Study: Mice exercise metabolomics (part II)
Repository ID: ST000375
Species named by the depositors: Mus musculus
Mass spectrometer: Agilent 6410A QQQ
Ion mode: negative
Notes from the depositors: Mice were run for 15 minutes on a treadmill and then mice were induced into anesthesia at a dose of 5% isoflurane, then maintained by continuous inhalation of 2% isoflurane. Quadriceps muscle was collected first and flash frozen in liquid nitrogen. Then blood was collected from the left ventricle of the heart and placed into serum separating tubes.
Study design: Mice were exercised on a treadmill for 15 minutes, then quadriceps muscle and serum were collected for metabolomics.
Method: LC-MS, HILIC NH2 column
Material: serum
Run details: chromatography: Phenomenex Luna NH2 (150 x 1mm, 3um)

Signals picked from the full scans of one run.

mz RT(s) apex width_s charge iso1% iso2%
133.016 1005 1.0e3 19 - - -
193.058 1005 1.0e3 15 - - -
141.022 1005 7.5e2 15 - - -
285.101 1006 1.4e3 16 - - -
419.036 1006 1.4e3 8 - - -
272.888 1006 1.2e3 24 - - -
176.051 1007 1.8e3 33 - - -
439.056 1007 1.2e3 6 - - -
347.070 1007 1.0e3 10 - - -
59.018 1007 1.0e3 23 - - -
338.899 1007 1.0e3 15 - - -
327.020 1007 9.1e2 18 - - -
261.062 1008 1.6e3 23 1 28 -
517.035 1008 8.9e2 9 - - -
407.282 1008 8.7e2 22 - - -
171.144 1009 1.1e3 43 - - -
198.958 1010 8.6e2 11 - - -
257.927 1011 1.5e3 7 - - -
335.802 1011 7.9e2 32 - - -
461.275 1012 1.4e3 21 - - -
219.849 1013 1.8e3 16 - - -
299.825 1013 1.8e3 12 - - -
199.810 1013 1.6e3 13 - - -
396.867 1013 1.3e3 16 1 39 -
477.268 1013 1.0e3 22 - - -
293.896 1013 9.5e2 45 - - -
172.835 1013 8.1e2 16 - - -
332.920 1014 1.0e3 18 - - -
517.284 1014 8.3e2 16 - - -
214.919 1015 2.0e3 25 - - -
196.906 1015 1.3e3 12 - - -
248.048 1015 9.6e2 11 - - -
274.057 1015 9.4e2 15 - - -
463.272 1015 8.4e2 68 - - -
257.931 1016 1.1e3 11 - - -
274.885 1016 9.8e2 34 - - -
170.836 1016 7.7e2 8 - - -
159.849 1016 7.4e2 11 - - -
173.961 1017 1.7e3 12 - - -
335.906 1017 1.2e3 16 - - -
161.845 1017 8.1e2 8 - - -
155.951 1017 8.0e2 16 - - -
346.880 1017 7.8e2 9 - - -
176.049 1018 1.4e3 15 - - -
314.915 1019 1.3e3 10 - - -
330.926 1020 1.8e3 19 - - -
159.853 1020 7.8e2 5 - - -
352.865 1020 7.5e2 49 - - -
396.872 1021 1.5e3 7 - - -
333.803 1021 1.0e3 59 - - -
442.873 1021 9.1e2 32 - - -
193.061 1021 8.4e2 13 - - -
289.915 1022 1.4e3 29 - - -
501.269 1022 1.0e3 9 - - -
370.873 1022 8.6e2 25 - - -
164.842 1023 8.1e2 12 - - -
338.905 1024 9.7e2 26 - - -
209.068 1025 1.1e3 26 - - -
115.081 1025 9.9e2 49 - - -
195.036 1025 9.2e2 8 - - -
155.950 1025 8.3e2 18 - - -
170.835 1025 7.9e2 5 - - -
366.892 1026 2.1e3 70 - - -
290.912 1026 1.3e3 41 - - -
259.821 1026 1.3e3 22 - - -
461.276 1026 1.1e3 8 - - -
212.934 1027 1.0e3 52 - - -
352.859 1027 8.8e2 7 - - -
335.908 1028 9.8e2 11 - - -
171.142 1028 9.5e2 19 - - -
444.243 1028 9.2e2 28 - - -
199.175 1028 8.0e2 14 - - -
211.936 1029 1.4e3 36 - - -
332.915 1029 8.7e2 5 - - -
208.075 1030 1.1e3 59 - - -
177.042 1030 7.6e2 10 - - -
209.072 1031 9.2e2 15 - - -
195.040 1031 8.5e2 19 - - -
174.959 1032 2.1e3 32 - - -
261.062 1032 1.9e3 20 - - -
196.908 1032 1.7e3 23 - - -
289.911 1032 1.2e3 8 - - -
505.279 1032 9.1e2 42 - - -
283.268 1033 2.2e3 84 - - -
249.040 1033 2.1e3 15 - - -
327.022 1033 1.0e3 26 - - -
338.899 1033 8.3e2 9 - - -
214.922 1035 1.9e3 7 - - -
806.990 1036 9.4e2 154 - - -
256.239 1036 8.6e2 12 - - -
501.265 1037 1.2e3 8 - - -
174.064 1037 9.1e2 42 - - -
260.921 1037 8.4e2 17 - - -
259.923 1037 8.4e2 5 - - -
157.128 1038 2.0e3 29 - - -
433.299 1038 1.8e3 136 - - -
268.906 1038 1.3e3 71 - - -
134.898 1038 1.3e3 20 - - -
337.904 1038 1.2e3 69 - - -
212.939 1038 9.5e2 10 - - -
370.875 1038 9.4e2 22 - - -
260.925 1038 7.9e2 18 - - -
194.910 1039 1.8e3 8 - - -
270.936 1039 9.9e2 8 - - -
449.296 1039 9.3e2 26 1 32 -
248.053 1039 7.7e2 8 - - -
250.985 1040 1.3e3 33 - - -
193.061 1040 1.0e3 15 - - -
161.846 1041 1.4e3 30 - - -
268.909 1041 1.1e3 7 - - -
461.274 1042 1.5e3 52 - - -
164.839 1042 8.7e2 51 - - -
335.805 1042 8.0e2 15 - - -
219.853 1043 2.0e3 10 - - -
257.933 1043 1.5e3 14 - - -
339.039 1043 1.1e3 24 - - -
505.285 1043 7.7e2 14 - - -
261.059 1044 1.5e3 8 - - -
186.977 1044 7.7e2 18 - - -
294.895 1044 7.6e2 27 - - -
396.869 1045 1.5e3 28 - - -
176.050 1045 1.4e3 28 - - -
311.911 1045 1.3e3 53 - - -
214.921 1047 1.9e3 9 - - -
325.021 1048 1.9e3 16 - - -
274.884 1048 1.1e3 21 - - -
115.083 1048 9.7e2 7 - - -
198.960 1048 9.2e2 16 - - -
259.818 1049 1.3e3 49 - - -
199.172 1050 7.8e2 12 - - -
199.811 1051 1.7e3 31 - - -
196.910 1051 1.4e3 9 - - -
581.370 1051 8.6e2 31 - - -
335.802 1051 8.3e2 24 - - -
132.873 1051 8.0e2 25 - - -
332.920 1052 1.2e3 34 - - -
489.282 1054 1.8e3 89 1 36 -
211.936 1054 1.3e3 39 - - -
334.149 1054 7.5e2 7 - - -
199.808 1055 1.7e3 50 - - -
958.974 1055 1.6e3 21 - - -
261.058 1055 1.3e3 4 - - -
143.111 1055 1.2e3 107 - - -
195.034 1055 1.1e3 8 - - -
273.885 1055 1.1e3 6 - - -
313.912 1055 1.0e3 68 - - -
352.861 1055 9.6e2 33 - - -
195.908 1056 1.6e3 12 - - -
337.900 1056 1.0e3 11 - - -
515.286 1056 8.4e2 67 - - -
198.955 1056 8.3e2 16 - - -
274.883 1057 1.7e3 35 - - -
221.846 1057 1.4e3 38 - - -
293.893 1057 8.5e2 11 - - -
136.893 1058 2.2e3 10 - - -
116.932 1058 1.3e3 10 - - -
350.862 1058 8.7e2 21 - - -
444.244 1059 8.9e2 21 - - -
173.964 1060 1.4e3 7 - - -
176.897 1060 1.4e3 10 - - -
171.143 1060 1.1e3 20 - - -
250.989 1060 1.0e3 8 - - -
290.918 1061 1.1e3 8 - - -
227.203 1061 7.6e2 10 - - -
338.901 1062 1.0e3 24 - - -
407.281 1062 8.7e2 30 - - -
256.239 1062 8.3e2 19 - - -
293.898 1063 7.9e2 7 - - -
325.022 1065 2.1e3 37 - - -
259.925 1065 1.1e3 6 - - -
212.935 1065 1.1e3 8 - - -
159.848 1065 9.2e2 40 - - -
177.044 1065 8.2e2 20 - - -
327.021 1065 7.9e2 12 - - -
488.287 1066 1.1e3 90 - - -
193.058 1068 9.4e2 12 - - -
272.889 1069 1.2e3 48 - - -
195.038 1069 1.1e3 11 - - -
293.893 1069 9.6e2 11 - - -
505.284 1069 8.2e2 14 - - -
257.927 1071 1.3e3 59 - - -
442.870 1071 1.1e3 40 - - -
171.142 1071 9.9e2 45 - - -
156.947 1071 9.8e2 5 - - -
470.257 1071 8.6e2 34 - - -
172.838 1072 9.5e2 8 - - -
444.244 1072 9.0e2 23 - - -
276.935 1072 7.8e2 50 - - -
219.849 1073 2.0e3 76 - - -
155.948 1073 9.8e2 20 - - -
294.890 1073 8.5e2 7 - - -
261.062 1074 1.5e3 27 1 27 -
311.909 1074 1.3e3 18 - - -
221.845 1074 1.3e3 8 - - -
335.801 1074 1.0e3 11 - - -
513.296 1074 7.7e2 25 - - -
395.869 1074 7.5e2 21 - - -
260.923 1076 1.1e3 36 - - -
338.901 1076 1.1e3 16 - - -
289.910 1077 1.6e3 7 - - -
339.037 1077 1.4e3 52 - - -
134.894 1077 1.4e3 6 - - -
335.906 1077 1.2e3 34 - - -
958.982 1077 1.1e3 5 - - -
132.870 1077 8.0e2 46 - - -
345.093 1077 7.9e2 7 - - -
637.353 1078 8.5e2 68 - - -
193.059 1079 1.0e3 25 - - -
347.045 1079 9.4e2 7 - - -
505.275 1079 9.4e2 40 - - -
177.039 1079 8.6e2 16 - - -
366.893 1080 2.1e3 15 - - -
214.917 1081 2.1e3 54 - - -
211.934 1081 1.3e3 23 - - -
365.893 1081 1.1e3 97 - - -
115.079 1081 1.1e3 68 - - -
337.903 1082 1.3e3 31 - - -
196.907 1083 1.7e3 26 - - -
170.835 1083 7.6e2 29 - - -
335.797 1084 8.7e2 9 - - -
170.839 1084 8.0e2 14 - - -
299.824 1086 1.9e3 151 - - -
285.101 1086 1.3e3 31 - - -
212.935 1086 8.9e2 16 - - -
463.268 1086 8.4e2 15 - - -
256.239 1086 7.7e2 8 - - -
208.074 1087 1.2e3 19 - - -
477.267 1087 1.1e3 43 - - -
325.020 1088 1.8e3 10 - - -
198.959 1088 1.0e3 14 - - -
370.871 1088 9.4e2 32 - - -
515.288 1088 7.9e2 40 - - -
274.056 1089 1.0e3 44 - - -
519.275 1089 1.0e3 17 - - -
121.032 1089 9.4e2 33 - - -
352.861 1089 8.6e2 77 - - -
172.834 1089 8.1e2 8 - - -
314.910 1090 1.6e3 68 1 30 -
134.893 1090 1.4e3 5 - - -
330.921 1092 2.0e3 10 - - -
257.926 1092 1.4e3 9 - - -
268.903 1092 1.3e3 54 - - -
250.984 1092 1.2e3 46 - - -
294.891 1093 7.5e2 19 - - -
155.951 1094 9.9e2 26 - - -
444.241 1094 8.9e2 10 - - -
235.181 1094 7.8e2 10 - - -
311.909 1095 1.5e3 7 - - -
248.976 1096 2.2e3 29 - - -
335.906 1096 1.4e3 9 - - -
256.242 1096 1.1e3 32 - - -
333.800 1096 9.4e2 23 - - -
346.881 1096 9.2e2 81 - - -
325.023 1097 1.8e3 5 - - -
261.060 1097 1.7e3 48 - - -
290.911 1097 1.3e3 63 - - -
327.019 1097 8.8e2 39 - - -
474.848 1097 7.8e2 40 - - -
134.869 1097 7.4e2 7 - - -
174.957 1098 2.0e3 47 - - -
157.127 1098 1.9e3 60 - - -
257.930 1098 1.5e3 17 - - -
501.268 1098 1.1e3 110 - - -
449.294 1098 9.9e2 48 - - -
293.896 1100 9.7e2 37 - - -
156.951 1100 8.6e2 31 - - -
59.017 1100 7.8e2 32 - - -
173.960 1101 2.2e3 40 - - -
461.271 1101 1.3e3 14 - - -
289.913 1102 1.4e3 47 - - -
189.044 1102 7.7e2 7 - - -
311.913 1103 1.4e3 12 - - -
313.914 1103 1.2e3 17 - - -
274.886 1103 8.9e2 11 - - -
274.058 1103 8.2e2 18 - - -
249.043 1104 2.2e3 26 - - -
174.960 1104 2.1e3 26 - - -
275.024 1104 2.1e3 6 - - -
345.096 1104 8.9e2 25 - - -
370.871 1106 9.1e2 15 - - -
504.284 1106 8.6e2 50 - - -
517.270 1106 8.4e2 19 - - -
155.950 1107 9.5e2 13 - - -
440.874 1107 8.5e2 67 - - -
162.842 1108 1.9e3 16 - - -
489.278 1108 1.8e3 24 - - -
339.039 1108 1.0e3 19 - - -
212.934 1108 1.0e3 29 - - -
449.295 1108 9.6e2 13 - - -
259.925 1109 1.2e3 20 - - -
338.899 1109 1.1e3 23 - - -
442.871 1109 9.7e2 32 - - -
196.908 1110 1.6e3 10 - - -
198.953 1110 7.7e2 9 - - -
259.820 1111 1.2e3 28 - - -
250.986 1111 1.1e3 25 - - -
233.067 1111 7.4e2 8 - - -
285.100 1112 1.3e3 6 - - -
274.882 1112 1.2e3 16 - - -
444.244 1112 1.1e3 50 - - -
337.902 1113 1.4e3 46 - - -
489.282 1114 2.0e3 57 - - -
134.898 1114 1.3e3 21 - - -
620.022 1116 1.9e3 9 1 21 -
117.021 1116 1.6e3 8 - - -
111.011 1116 1.6e3 12 - - -
221.844 1116 1.2e3 10 - - -
129.025 1117 2.2e3 9 - - -
147.037 1117 1.0e3 7 - - -
260.928 1117 8.5e2 17 - - -
444.249 1117 8.1e2 12 - - -
294.005 1117 7.7e2 6 - - -
199.811 1118 1.5e3 12 - - -
195.038 1118 8.9e2 25 - - -
208.072 1119 9.9e2 8 - - -
338.902 1119 8.6e2 21 - - -
248.979 1120 2.3e3 15 - - -
637.354 1120 8.0e2 16 - - -
161.024 1120 7.5e2 8 - - -
397.875 1120 7.5e2 8 - - -
160.844 1121 1.8e3 10 - - -
456.971 1121 1.5e3 9 1 29 -
156.948 1121 9.3e2 16 - - -
371.980 1121 8.3e2 12 - - -
513.295 1121 8.0e2 13 - - -
416.107 1122 1.5e3 8 - - -
134.897 1122 1.4e3 9 - - -
302.016 1122 1.0e3 10 - - -
333.803 1122 9.5e2 22 - - -
196.043 1123 2.1e3 10 - - -
134.040 1123 1.6e3 8 - - -
431.124 1123 1.5e3 11 - - -
261.063 1123 1.2e3 12 - - -
303.018 1123 8.0e2 9 - - -
504.283 1123 7.6e2 18 - - -
270.899 1123 7.4e2 8 - - -
332.919 1124 1.3e3 65 - - -
199.050 1124 1.0e3 8 - - -
411.083 1124 8.5e2 12 - - -
186.978 1124 8.0e2 34 - - -
335.911 1125 1.2e3 14 - - -
294.003 1125 8.6e2 7 - - -
211.937 1125 8.3e2 5 - - -
173.963 1126 2.0e3 12 - - -
335.798 1126 1.1e3 25 - - -
129.023 1126 1.0e3 9 - - -
334.148 1126 8.2e2 13 - - -
192.071 1126 8.0e2 6 - - -
433.300 1127 1.8e3 22 - - -
477.267 1127 1.4e3 77 - - -
184.992 1127 1.0e3 7 - - -
214.920 1128 1.9e3 9 - - -
208.079 1128 1.0e3 12 - - -
274.059 1128 8.6e2 28 - - -
331.925 1128 8.3e2 30 - - -
196.986 1131 1.9e3 8 - - -
176.048 1132 1.5e3 11 - - -
270.942 1132 1.2e3 4 - - -
339.037 1132 1.1e3 15 - - -
221.845 1133 1.5e3 12 - - -
285.098 1133 1.1e3 8 - - -
442.871 1133 9.6e2 12 - - -
274.885 1133 8.8e2 22 - - -
407.283 1133 8.0e2 30 - - -
293.894 1133 7.4e2 10 - - -
248.976 1134 2.0e3 39 - - -
272.889 1134 9.5e2 23 - - -
268.906 1134 9.4e2 18 - - -
365.891 1134 8.3e2 14 - - -
160.846 1135 1.9e3 5 - - -
199.808 1135 1.4e3 19 - - -
289.911 1135 1.2e3 10 - - -
370.870 1135 9.2e2 13 - - -
294.893 1135 9.1e2 44 - - -
177.042 1135 7.8e2 4 - - -
194.910 1136 1.9e3 12 - - -
285.104 1136 1.4e3 32 - - -
171.143 1136 9.1e2 30 - - -
199.174 1136 7.4e2 16 - - -
184.990 1137 2.2e3 10 - - -
209.070 1137 9.4e2 9 - - -
260.922 1137 8.1e2 8 - - -
208.076 1137 8.1e2 10 - - -
134.900 1138 1.1e3 11 - - -
366.892 1139 2.0e3 37 - - -
173.962 1140 2.3e3 15 - - -
337.906 1140 1.6e3 14 - - -
174.965 1141 1.9e3 8 - - -
194.918 1141 1.6e3 7 - - -
261.063 1141 1.4e3 12 - - -
311.917 1141 1.3e3 11 - - -
370.873 1141 1.1e3 48 - - -
177.050 1141 8.3e2 8 - - -
372.982 1141 8.1e2 11 - - -
157.131 1142 1.7e3 9 - - -
505.280 1142 1.1e3 146 - - -
365.894 1142 9.7e2 30 - - -
116.033 1142 8.4e2 6 - - -
297.830 1143 2.1e3 8 - - -
488.286 1143 1.3e3 87 - - -
